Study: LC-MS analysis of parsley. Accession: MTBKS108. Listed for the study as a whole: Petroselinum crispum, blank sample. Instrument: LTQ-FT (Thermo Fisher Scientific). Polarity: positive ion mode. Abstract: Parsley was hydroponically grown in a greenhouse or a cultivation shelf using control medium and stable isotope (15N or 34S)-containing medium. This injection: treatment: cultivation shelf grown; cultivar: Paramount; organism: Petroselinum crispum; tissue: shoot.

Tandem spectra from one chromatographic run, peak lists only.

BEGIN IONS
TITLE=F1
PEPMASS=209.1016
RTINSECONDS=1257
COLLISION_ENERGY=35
145.0151 50
149.0074 52
162.9424 999
167.1789 80
168.0943 68
177.0736 44
181.1333 117
191.1073 507
193.0369 57
199.8725 35
END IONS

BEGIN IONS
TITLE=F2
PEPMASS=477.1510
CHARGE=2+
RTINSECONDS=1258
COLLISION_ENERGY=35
307.1501 999
613.3162 96
END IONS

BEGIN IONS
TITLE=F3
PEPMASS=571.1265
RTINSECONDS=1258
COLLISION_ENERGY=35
299.7032 178
325.9691 150
363.1232 177
372.2209 117
379.1231 999
395.1887 342
437.6943 117
473.1700 149
552.1343 178
553.2123 888
END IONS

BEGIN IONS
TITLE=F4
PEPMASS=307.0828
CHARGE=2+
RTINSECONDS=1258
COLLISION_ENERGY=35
130.0397 895
179.0381 155
242.6680 379
269.6200 323
275.6967 587
298.7328 999
355.1602 974
484.1794 608
485.1553 153
538.2365 150
END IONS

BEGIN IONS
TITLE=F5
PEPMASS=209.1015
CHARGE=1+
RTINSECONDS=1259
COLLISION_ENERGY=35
143.0536 49
145.0764 78
149.1213 47
151.1257 43
153.0627 56
162.9411 999
167.0940 54
167.9802 142
181.1849 86
191.0973 439
END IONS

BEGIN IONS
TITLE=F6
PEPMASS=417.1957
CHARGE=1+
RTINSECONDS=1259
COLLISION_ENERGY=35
255.0741 316
301.2197 447
313.1911 371
327.0701 233
343.9188 311
355.2593 355
370.3412 311
371.2256 422
376.0616 489
399.1774 999
END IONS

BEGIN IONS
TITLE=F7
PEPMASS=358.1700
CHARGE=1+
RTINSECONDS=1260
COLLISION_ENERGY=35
271.1529 204
288.9600 192
294.1774 333
295.8773 295
296.9667 290
324.0978 223
324.9319 936
341.3692 284
342.1082 193
342.9116 999
END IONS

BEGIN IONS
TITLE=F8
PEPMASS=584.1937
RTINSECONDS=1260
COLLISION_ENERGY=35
324.1918 489
378.9746 411
395.1438 999
421.1855 372
455.0902 203
537.8624 169
540.1139 751
548.4829 181
560.7117 338
566.1191 769
END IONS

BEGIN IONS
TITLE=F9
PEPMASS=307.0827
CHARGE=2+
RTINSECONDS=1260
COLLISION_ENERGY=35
129.9476 999
178.9659 142
242.7077 354
269.7043 374
275.5992 492
298.6757 849
355.1229 947
356.1088 154
484.1585 625
538.2183 147
END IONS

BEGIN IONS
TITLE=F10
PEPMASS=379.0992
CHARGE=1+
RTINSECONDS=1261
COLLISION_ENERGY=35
217.0139 266
246.9794 496
276.1338 266
277.1185 392
319.2523 296
321.2130 237
332.1889 550
333.1644 777
343.2523 406
361.0825 999
END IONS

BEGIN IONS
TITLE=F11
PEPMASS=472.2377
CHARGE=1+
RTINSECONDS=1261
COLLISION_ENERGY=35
264.1235 341
294.7521 174
323.0038 70
324.0852 49
368.0455 999
380.0458 66
395.1360 220
425.1517 85
426.2191 632
454.3785 63
END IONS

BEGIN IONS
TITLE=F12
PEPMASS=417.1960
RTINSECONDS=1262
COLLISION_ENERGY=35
212.2559 292
255.0005 416
290.7086 459
329.0228 779
350.6923 454
354.0486 317
381.6779 314
384.9582 477
399.0453 999
400.4247 464
END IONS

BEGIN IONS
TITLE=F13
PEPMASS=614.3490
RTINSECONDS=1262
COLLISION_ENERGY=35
355.1544 380
356.1194 486
467.2695 70
484.2720 376
485.1866 999
596.2344 326
END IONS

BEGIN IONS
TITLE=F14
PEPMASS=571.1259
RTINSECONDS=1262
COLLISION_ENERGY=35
277.9510 119
362.3828 123
366.9561 115
379.0768 493
395.0905 214
396.2198 138
547.4603 121
552.1091 427
553.1002 999
554.2359 124
END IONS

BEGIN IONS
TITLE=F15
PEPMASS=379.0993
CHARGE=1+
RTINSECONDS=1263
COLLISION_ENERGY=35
216.0375 320
231.1387 787
247.1581 878
270.7525 246
272.0527 388
289.1918 344
297.2860 327
315.2317 364
332.8761 492
361.2262 999
END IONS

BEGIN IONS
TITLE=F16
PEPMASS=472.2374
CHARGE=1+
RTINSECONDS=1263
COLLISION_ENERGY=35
258.8171 134
264.1066 516
294.8139 145
302.1955 123
345.0422 118
368.1360 999
380.2150 170
395.1076 252
425.0671 337
426.1092 893
END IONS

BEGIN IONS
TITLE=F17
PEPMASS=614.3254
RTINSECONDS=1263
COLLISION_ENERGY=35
355.1199 593
356.0917 603
409.1404 45
410.2598 37
467.2240 70
484.1617 314
485.2418 999
596.2180 313
END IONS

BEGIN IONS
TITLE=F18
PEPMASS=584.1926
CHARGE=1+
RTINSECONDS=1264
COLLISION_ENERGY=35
322.9744 469
348.1506 365
364.7133 762
395.0134 455
395.9844 383
422.6739 296
524.1663 374
538.8246 413
565.8069 302
566.4249 999
END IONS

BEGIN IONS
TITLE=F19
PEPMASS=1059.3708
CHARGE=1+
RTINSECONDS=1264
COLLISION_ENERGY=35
718.7021 999
END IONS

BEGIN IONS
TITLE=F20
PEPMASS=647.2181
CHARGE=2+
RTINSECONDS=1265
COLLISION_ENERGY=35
306.4414 238
307.6017 487
311.0274 138
421.3519 131
439.3333 512
444.3917 143
477.6310 999
516.0009 296
550.1516 270
953.6384 177
END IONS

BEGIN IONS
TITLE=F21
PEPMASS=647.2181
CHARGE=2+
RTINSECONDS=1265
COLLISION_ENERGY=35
286.9983 116
307.0643 178
351.0925 567
380.1009 165
394.8893 155
421.1276 125
439.0591 999
455.1246 175
476.8697 222
499.1749 214
END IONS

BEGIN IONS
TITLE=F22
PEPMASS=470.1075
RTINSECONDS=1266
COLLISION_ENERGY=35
219.0654 53
251.1130 39
276.1136 91
335.9747 61
378.0233 153
424.0708 999
452.2417 35
END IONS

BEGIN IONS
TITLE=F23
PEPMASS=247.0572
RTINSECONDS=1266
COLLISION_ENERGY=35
174.9875 170
187.1292 137
201.1149 314
203.1968 87
205.0851 97
219.0232 139
228.0925 239
229.0976 999
230.0654 74
232.0491 406
END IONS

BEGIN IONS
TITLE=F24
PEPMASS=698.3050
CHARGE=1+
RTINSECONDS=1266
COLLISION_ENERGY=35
308.3156 113
357.7631 91
360.3580 144
418.0023 128
530.1513 999
535.3699 81
650.7446 107
655.2797 156
663.5309 154
683.2214 69
END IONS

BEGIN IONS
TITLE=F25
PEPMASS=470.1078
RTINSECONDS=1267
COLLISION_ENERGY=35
219.1259 36
251.1467 38
276.0782 97
322.0721 41
335.9446 43
359.9826 41
378.1245 180
424.0620 999
END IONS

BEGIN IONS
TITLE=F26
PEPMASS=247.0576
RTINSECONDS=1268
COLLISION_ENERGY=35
149.1716 59
159.0268 150
184.9798 67
186.8451 76
201.0711 372
202.9769 67
205.1150 83
211.0908 83
229.0535 999
232.0927 295
END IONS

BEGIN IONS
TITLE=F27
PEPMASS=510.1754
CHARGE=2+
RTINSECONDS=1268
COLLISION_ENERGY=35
302.0790 403
363.1146 348
377.9804 446
379.2133 252
381.1410 237
405.6550 999
458.5076 429
492.0696 411
500.6393 304
600.8701 290
END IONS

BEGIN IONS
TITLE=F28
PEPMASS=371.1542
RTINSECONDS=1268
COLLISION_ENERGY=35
146.9654 144
209.1158 327
249.0191 143
309.1422 167
325.1014 459
327.1057 403
342.9567 145
352.7985 999
353.4120 199
355.2015 400
END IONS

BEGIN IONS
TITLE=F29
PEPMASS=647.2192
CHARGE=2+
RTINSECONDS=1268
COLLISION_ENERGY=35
307.0051 142
421.2452 74
439.1061 999
470.3062 77
471.2938 142
476.5849 157
513.4290 93
515.3444 117
569.9008 61
597.7313 105
END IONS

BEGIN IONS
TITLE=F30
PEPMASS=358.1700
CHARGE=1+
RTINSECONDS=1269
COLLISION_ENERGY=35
114.9242 53
177.9939 40
208.8840 141
258.3176 142
258.9715 268
294.2616 183
294.9221 999
339.3149 40
340.0734 94
340.7486 482
END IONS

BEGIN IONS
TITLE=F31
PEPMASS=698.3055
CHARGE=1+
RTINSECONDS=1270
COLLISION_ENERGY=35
259.1931 356
493.9473 432
517.9903 629
528.9333 999
536.1225 473
568.8813 631
582.0568 453
606.0814 504
652.2858 695
667.4031 259
END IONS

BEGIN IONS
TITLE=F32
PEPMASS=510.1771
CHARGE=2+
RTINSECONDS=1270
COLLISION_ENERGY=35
212.0643 208
300.7501 134
302.2612 238
381.2841 140
395.2399 216
405.9904 999
417.9634 184
421.4188 202
425.2383 143
464.2646 495
END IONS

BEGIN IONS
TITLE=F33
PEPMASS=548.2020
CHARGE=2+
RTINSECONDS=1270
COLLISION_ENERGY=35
264.8860 405
306.0826 462
340.2819 422
362.9807 999
392.1864 682
444.0302 266
473.3693 397
481.3989 385
529.3845 349
530.4699 391
END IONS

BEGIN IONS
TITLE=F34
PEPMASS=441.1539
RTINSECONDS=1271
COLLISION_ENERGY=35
307.0017 47
331.0751 33
349.1736 129
377.1404 135
395.1189 999
423.2873 37
END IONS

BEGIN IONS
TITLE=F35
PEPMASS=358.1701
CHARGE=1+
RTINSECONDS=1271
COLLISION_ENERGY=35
114.9426 61
178.2168 40
208.8959 120
226.0013 35
258.2044 104
258.8502 268
294.2316 160
295.0126 999
340.1952 166
340.9249 355
END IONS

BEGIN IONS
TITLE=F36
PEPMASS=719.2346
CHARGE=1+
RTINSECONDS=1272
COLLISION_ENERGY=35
371.2742 752
395.2323 233
497.2114 317
527.5259 183
533.2940 296
572.4445 682
587.0355 750
598.2802 199
633.4105 999
END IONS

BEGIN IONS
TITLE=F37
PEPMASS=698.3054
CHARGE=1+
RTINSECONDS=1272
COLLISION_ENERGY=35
489.6488 378
512.3381 886
566.0695 613
583.1765 999
END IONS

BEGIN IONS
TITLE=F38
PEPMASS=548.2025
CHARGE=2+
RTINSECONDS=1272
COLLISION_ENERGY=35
297.7410 693
307.0665 253
339.1856 374
346.0550 490
371.5253 386
378.2341 560
386.9080 298
413.9579 786
501.8624 259
725.6290 999
END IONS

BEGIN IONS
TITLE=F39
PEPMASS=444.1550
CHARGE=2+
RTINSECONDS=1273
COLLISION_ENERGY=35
236.0256 41
339.9751 999
340.7580 41
398.1624 38
471.1302 56
END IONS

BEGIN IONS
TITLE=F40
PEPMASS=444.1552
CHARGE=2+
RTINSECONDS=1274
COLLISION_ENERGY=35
236.0786 37
339.9777 999
398.1779 33
471.2722 55
END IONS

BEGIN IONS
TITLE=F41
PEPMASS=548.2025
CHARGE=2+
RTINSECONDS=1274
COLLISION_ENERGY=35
297.2698 390
298.3753 416
336.9761 458
339.9896 999
356.5467 408
398.1402 221
431.1211 299
443.8108 233
473.9859 206
531.2635 284
END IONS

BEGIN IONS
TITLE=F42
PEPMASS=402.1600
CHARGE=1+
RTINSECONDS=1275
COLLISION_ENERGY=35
162.9583 42
208.9231 38
302.8249 44
320.3152 125
320.9271 494
338.2931 200
338.9156 999
356.1591 34
384.3013 50
END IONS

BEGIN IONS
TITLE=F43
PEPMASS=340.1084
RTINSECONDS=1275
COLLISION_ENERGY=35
144.9653 107
163.0648 192
192.0672 51
208.8784 131
212.8936 146
235.9712 999
294.0722 38
295.8916 89
316.9155 403
END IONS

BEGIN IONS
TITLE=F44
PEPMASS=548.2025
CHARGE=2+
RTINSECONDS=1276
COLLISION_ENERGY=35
296.4224 353
297.6479 367
363.1171 289
380.7742 354
415.6798 999
464.9339 284
503.1005 489
505.4044 359
520.5756 350
531.1150 677
END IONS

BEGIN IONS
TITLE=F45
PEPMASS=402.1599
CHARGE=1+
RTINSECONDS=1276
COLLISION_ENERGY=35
163.0224 52
208.9116 35
302.9285 31
320.9226 594
338.2020 181
338.9252 999
384.8635 43
END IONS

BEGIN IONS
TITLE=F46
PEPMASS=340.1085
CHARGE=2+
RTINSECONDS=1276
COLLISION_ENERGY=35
144.9677 138
162.9105 277
208.9047 138
213.0077 170
235.9578 999
294.0240 57
295.9924 68
316.9510 455
425.0190 437
471.1068 813
END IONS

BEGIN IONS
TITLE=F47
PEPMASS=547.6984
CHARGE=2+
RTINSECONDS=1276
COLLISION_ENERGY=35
203.4218 220
297.3962 336
321.2098 314
339.1919 999
365.2368 323
415.1292 670
453.9675 242
457.1729 349
501.4053 306
655.6726 230
END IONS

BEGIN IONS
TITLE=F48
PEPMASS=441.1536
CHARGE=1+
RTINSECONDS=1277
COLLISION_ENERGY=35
292.8967 35
306.9956 40
331.0499 39
349.0453 130
377.0765 140
395.0179 999
END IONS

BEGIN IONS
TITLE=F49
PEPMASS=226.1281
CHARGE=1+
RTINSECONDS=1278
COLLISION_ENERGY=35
162.7944 97
208.7653 999
END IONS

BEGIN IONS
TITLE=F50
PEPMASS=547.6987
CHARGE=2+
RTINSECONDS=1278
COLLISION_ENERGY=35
297.3859 305
339.0845 999
368.8267 190
371.5750 611
385.2479 335
415.2410 257
448.8911 221
501.0419 321
529.4171 313
890.7056 429
END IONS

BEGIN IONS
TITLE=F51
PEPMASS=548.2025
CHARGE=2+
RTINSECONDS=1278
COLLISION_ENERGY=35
177.0142 52
340.4446 719
369.1870 123
441.4330 46
444.0454 999
502.4456 116
517.6828 73
526.8763 112
531.5213 116
975.0144 106
END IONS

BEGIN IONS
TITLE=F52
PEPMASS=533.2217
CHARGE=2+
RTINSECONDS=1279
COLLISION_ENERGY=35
261.0760 463
280.3181 607
324.9006 787
361.9979 338
362.6468 457
399.1190 999
428.1697 529
501.3180 777
509.4691 557
514.9327 894
END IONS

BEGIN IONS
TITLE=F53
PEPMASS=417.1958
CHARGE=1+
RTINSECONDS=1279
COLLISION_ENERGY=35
151.9852 117
168.9172 122
169.9853 287
271.2414 131
286.0712 222
332.2177 303
356.2384 377
374.1758 835
400.1872 999
401.2844 107
END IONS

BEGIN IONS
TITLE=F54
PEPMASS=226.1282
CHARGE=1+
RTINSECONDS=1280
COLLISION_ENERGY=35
162.8712 91
208.7785 999
END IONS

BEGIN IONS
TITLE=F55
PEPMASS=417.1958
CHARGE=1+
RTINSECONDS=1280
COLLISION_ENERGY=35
124.0967 114
168.9255 204
169.9963 341
271.2227 181
286.2289 234
332.2975 192
338.2022 186
356.2133 650
374.2340 999
400.1865 924
END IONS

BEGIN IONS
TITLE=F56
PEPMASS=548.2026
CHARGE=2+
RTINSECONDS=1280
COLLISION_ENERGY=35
317.4413 295
340.0435 859
340.8945 999
373.6909 164
392.2874 152
444.3404 706
450.7004 275
451.4579 188
473.1641 171
530.9426 230
END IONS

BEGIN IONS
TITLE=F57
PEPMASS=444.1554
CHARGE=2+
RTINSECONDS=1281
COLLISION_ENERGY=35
340.0112 999
340.7403 69
471.0894 41
END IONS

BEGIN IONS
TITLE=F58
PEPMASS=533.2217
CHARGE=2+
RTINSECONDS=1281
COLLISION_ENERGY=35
279.2557 217
324.8724 320
355.3514 270
362.8537 450
399.2545 999
400.4728 410
417.2714 489
418.5621 314
442.0359 252
452.2898 561
END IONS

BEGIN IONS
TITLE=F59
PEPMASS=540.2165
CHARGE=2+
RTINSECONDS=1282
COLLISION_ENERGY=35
308.1874 269
319.1082 299
333.9539 156
336.0452 736
364.2723 207
409.1995 186
410.4804 678
411.2521 999
516.9944 346
522.2205 306
END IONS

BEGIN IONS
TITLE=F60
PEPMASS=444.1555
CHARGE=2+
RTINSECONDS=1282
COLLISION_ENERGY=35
340.0013 999
340.6994 52
471.2079 41
END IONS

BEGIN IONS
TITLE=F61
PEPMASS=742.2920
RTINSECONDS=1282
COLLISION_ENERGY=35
401.4380 242
549.9549 999
END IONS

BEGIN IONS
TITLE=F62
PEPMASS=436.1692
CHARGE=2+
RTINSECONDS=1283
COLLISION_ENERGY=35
228.0893 125
332.0697 999
END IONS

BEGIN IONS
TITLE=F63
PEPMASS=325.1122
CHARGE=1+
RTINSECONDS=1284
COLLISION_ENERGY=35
144.9924 53
163.0240 73
220.2555 256
221.1534 65
268.1607 999
269.2338 202
270.9671 43
END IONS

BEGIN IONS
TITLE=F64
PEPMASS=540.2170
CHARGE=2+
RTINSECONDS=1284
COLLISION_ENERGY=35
298.5691 544
324.3228 703
335.6251 413
336.2642 740
370.2610 453
411.1295 999
435.5302 485
440.4381 282
442.1271 291
522.0793 663
END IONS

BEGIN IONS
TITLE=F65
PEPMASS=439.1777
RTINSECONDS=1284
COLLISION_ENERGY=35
231.1354 999
334.2781 33
END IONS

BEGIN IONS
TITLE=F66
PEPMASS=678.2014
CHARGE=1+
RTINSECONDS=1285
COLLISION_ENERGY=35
353.2212 536
410.4092 447
452.1932 152
486.5803 819
502.1047 999
521.6650 411
612.3038 313
641.0197 254
END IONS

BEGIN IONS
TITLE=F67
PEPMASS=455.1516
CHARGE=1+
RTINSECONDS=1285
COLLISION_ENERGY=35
247.1952 50
306.8214 74
349.1735 132
351.0330 33
393.0990 30
409.1578 31
411.1567 67
419.0868 118
437.0607 999
END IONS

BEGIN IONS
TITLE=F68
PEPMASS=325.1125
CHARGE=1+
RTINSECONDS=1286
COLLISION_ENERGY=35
144.9739 81
162.9355 144
197.2240 40
212.0716 35
220.2385 290
221.0890 55
268.1569 999
269.2287 195
271.0511 76
288.8585 75
END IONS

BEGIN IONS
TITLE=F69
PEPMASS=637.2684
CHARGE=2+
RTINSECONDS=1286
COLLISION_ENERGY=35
336.3887 325
434.9437 404
437.2144 408
489.2094 999
533.0558 754
539.2298 575
562.6293 516
582.7898 274
591.1538 508
889.7300 711
END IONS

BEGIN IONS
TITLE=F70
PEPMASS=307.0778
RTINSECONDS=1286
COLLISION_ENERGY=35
129.9460 999
208.8339 57
231.0661 34
246.9622 63
261.0581 133
276.2130 46
288.0684 82
289.1587 81
290.2065 47
END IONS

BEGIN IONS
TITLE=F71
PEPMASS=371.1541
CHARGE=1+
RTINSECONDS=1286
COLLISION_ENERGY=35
123.9287 304
133.0917 420
209.0435 428
241.1996 355
325.1033 999
327.1696 385
335.1732 326
353.1627 849
354.3211 491
355.1198 472
END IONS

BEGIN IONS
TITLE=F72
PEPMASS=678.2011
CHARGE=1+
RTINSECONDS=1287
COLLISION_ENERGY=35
218.9733 354
352.1206 269
452.1420 95
544.1476 370
580.2090 179
590.1585 148
655.1248 999
END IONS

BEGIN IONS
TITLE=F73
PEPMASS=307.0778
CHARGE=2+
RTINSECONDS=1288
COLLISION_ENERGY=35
130.0492 815
242.5674 274
260.9028 233
269.6438 449
275.6627 320
298.5828 708
355.1062 999
409.1249 134
484.1964 661
538.2777 203
END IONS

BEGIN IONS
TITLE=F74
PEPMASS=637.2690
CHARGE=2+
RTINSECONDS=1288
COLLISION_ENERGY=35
297.0662 384
354.9831 256
502.9709 513
508.2549 999
523.9956 539
537.1645 239
575.0731 361
593.0264 270
600.9899 606
619.1010 255
END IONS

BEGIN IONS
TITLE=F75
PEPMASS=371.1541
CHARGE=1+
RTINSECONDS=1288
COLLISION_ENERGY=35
123.0668 268
209.0553 502
240.0585 274
307.1442 519
325.0351 297
326.0001 272
353.9474 999
355.1420 481
356.1544 298
362.6983 581
END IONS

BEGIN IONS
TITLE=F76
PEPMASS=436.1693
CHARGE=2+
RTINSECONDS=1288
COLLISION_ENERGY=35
228.0781 120
332.0727 999
END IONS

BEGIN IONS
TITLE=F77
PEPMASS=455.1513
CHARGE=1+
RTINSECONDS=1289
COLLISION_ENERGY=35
349.0803 107
393.0695 82
409.0514 59
411.0555 79
419.0583 111
437.0767 999
END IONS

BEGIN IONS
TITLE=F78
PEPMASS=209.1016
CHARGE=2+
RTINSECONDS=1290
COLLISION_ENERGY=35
145.1022 64
153.0554 52
162.8645 999
165.1788 83
167.1117 84
176.8781 68
179.4706 70
181.0582 212
191.0486 375
193.0051 196
END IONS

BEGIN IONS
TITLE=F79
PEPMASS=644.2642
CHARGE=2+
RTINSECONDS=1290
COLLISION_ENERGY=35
257.8499 229
308.7000 193
468.2549 999
512.1144 736
597.2320 420
599.6381 451
607.9611 206
611.6779 179
627.2996 295
859.0806 291
END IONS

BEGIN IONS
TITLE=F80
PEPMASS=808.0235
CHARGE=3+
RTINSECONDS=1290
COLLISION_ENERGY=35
338.8242 157
467.8052 340
600.2369 560
632.1859 144
637.4528 847
734.2664 338
764.2731 999
1102.7631 400
END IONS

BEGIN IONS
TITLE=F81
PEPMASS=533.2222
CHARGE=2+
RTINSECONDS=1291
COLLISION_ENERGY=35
209.1353 766
329.2092 626
398.9705 462
441.2262 999
459.1888 356
479.6247 520
486.9562 629
515.1749 861
516.4439 359
648.4825 323
END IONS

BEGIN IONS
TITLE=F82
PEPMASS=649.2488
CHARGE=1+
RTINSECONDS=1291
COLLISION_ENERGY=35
337.1733 343
393.0349 347
423.1328 290
438.9684 280
441.1606 999
472.0662 353
589.2309 237
589.9819 725
600.8998 349
628.7873 453
END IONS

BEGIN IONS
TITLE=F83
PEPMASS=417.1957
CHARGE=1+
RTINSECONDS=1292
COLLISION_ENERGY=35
122.9934 200
162.9301 53
169.0877 999
325.0055 127
331.1089 37
370.7970 118
372.9934 66
393.8869 83
399.1301 120
END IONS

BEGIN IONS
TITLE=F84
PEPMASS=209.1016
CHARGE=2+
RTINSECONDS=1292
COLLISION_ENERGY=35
144.8151 84
153.0888 45
162.8843 999
177.1227 32
181.0684 42
190.9931 159
193.0582 44
END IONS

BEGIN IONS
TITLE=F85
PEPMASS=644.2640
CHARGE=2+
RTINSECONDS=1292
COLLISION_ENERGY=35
392.2017 265
435.1199 275
436.1379 999
496.8161 278
512.5228 423
559.3735 380
597.0425 552
597.8469 799
621.2510 353
626.3934 589
END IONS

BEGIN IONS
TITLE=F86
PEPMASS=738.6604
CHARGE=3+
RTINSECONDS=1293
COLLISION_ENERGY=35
393.5281 221
395.0719 868
445.5671 282
494.0931 192
595.9242 290
625.7426 181
676.3290 319
678.3959 999
693.7848 400
END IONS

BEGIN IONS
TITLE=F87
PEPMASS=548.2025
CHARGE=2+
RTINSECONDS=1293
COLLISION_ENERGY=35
340.8947 393
378.3554 68
387.2944 72
404.4583 60
415.1224 62
429.0303 64
444.7932 999
475.2181 92
503.2437 74
504.9883 84
END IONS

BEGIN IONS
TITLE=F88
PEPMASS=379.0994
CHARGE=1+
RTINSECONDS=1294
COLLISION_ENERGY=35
247.1614 235
272.2600 275
275.9734 999
277.0195 769
288.0504 239
289.0045 181
312.9993 639
319.1078 235
360.3503 245
361.1099 333
END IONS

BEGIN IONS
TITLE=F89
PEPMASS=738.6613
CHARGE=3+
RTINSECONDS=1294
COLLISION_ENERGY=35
397.1525 173
398.7204 779
499.7778 227
523.5764 999
547.2517 794
603.0763 184
640.3684 159
641.1376 483
665.0920 551
721.0201 321
END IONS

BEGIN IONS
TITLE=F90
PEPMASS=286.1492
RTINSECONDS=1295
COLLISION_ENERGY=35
106.9012 81
124.0435 42
185.1363 31
240.0779 41
243.2479 115
258.1389 112
268.2538 350
269.0715 999
END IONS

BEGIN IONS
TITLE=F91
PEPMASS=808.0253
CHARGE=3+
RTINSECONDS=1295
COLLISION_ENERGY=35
630.3049 859
631.1617 999
684.9951 752
701.5447 114
719.7999 615
771.0896 228
790.1545 340
END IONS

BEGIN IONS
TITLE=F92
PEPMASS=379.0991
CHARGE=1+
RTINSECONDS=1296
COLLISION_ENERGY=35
271.8854 407
273.1118 143
276.0041 999
276.9893 416
289.1860 249
303.1111 133
312.1048 259
313.0047 333
360.1615 160
361.2797 420
END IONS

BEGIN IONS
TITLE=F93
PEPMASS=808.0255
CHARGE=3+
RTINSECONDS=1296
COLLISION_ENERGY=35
362.5230 346
559.5555 301
674.0087 999
733.1884 597
764.3630 700
790.2430 239
END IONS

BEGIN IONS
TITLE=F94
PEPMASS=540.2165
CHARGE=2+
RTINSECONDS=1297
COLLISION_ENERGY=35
232.9757 142
289.7438 161
291.2597 154
336.0958 999
337.1429 278
392.1582 367
411.3231 303
492.7150 127
509.9366 116
512.7744 205
END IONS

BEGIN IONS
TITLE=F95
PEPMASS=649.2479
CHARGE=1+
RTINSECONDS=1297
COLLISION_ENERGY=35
381.1420 549
438.0830 437
441.3293 510
456.9527 999
501.3747 497
602.1306 655
603.1487 392
613.1245 650
614.4338 824
633.3293 460
END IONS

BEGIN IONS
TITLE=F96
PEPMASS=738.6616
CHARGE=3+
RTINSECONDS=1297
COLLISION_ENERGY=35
398.1666 661
531.1974 999
549.2422 366
596.5164 253
623.4952 556
633.1956 199
689.5975 834
720.6483 202
END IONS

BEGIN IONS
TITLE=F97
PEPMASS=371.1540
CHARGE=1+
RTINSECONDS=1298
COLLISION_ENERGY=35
144.9601 70
208.9720 452
267.0972 470
271.2061 92
322.9720 52
324.9407 999
335.2187 62
352.6907 121
353.3518 287
354.9302 124
END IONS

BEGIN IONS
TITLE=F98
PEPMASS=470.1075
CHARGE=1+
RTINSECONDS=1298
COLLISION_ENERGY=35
276.0144 90
321.9855 33
335.9196 44
360.0503 41
378.0851 158
424.0353 999
END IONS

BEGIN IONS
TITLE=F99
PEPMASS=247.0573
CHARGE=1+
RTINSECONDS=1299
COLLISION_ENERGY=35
135.1159 118
144.8992 150
171.0103 121
182.9953 64
187.1440 171
201.1375 75
205.0325 61
219.0763 141
228.9707 999
232.1457 72
END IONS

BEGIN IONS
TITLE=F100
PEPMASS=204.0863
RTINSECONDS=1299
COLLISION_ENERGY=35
125.9291 759
127.1028 94
143.9712 412
156.1444 111
158.0603 130
162.0977 213
176.0036 160
186.1411 999
189.1347 84
195.0883 125
END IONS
